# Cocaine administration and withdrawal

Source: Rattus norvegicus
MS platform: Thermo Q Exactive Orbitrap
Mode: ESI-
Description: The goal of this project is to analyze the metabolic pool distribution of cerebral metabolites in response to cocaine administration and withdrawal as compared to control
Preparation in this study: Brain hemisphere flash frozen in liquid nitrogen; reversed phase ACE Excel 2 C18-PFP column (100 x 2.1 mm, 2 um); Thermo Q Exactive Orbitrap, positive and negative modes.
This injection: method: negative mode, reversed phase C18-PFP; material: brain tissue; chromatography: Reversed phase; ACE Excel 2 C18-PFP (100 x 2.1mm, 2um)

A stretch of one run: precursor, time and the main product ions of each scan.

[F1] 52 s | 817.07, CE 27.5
665.00:100 503.05:37 604.94:22 341.05:15 587.16:12 545.15:10 323.16:8

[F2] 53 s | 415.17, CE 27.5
262.02:100 178.95:70 253.10:30 235.00:18 161.01:17 143.04:15 263.07:12 221.09:12 219.04:6 130.90:5

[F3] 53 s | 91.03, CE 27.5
91.05:100 70.96:9 58.99:7 88.95:4

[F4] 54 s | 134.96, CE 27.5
91.09:100 135.07:30 117.10:5 73.11:4

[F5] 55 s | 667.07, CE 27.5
503.02:100 340.88:56 504.18:35 485.17:25 383.10:23 442.67:18 341.94:14 424.89:14 586.92:12 604.82:9

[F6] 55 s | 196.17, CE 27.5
178.96:100 152.02:61 134.98:38 134.05:8 180.06:5 153.09:4

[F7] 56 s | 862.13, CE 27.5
665.07:100 503.09:29 340.93:11 587.18:10 604.99:9 545.26:6 647.05:5 424.94:4 323.06:4

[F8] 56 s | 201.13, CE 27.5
156.00:100

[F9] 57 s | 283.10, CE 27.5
150.87:100

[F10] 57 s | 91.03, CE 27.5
90.94:100 70.96:10 59.06:8 89.03:5

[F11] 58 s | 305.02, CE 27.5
110.88:100

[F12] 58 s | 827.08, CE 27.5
664.96:100 323.09:88 502.98:53 586.97:45 749.17:42 707.36:26 545.26:25 766.95:21 604.98:21 340.94:10
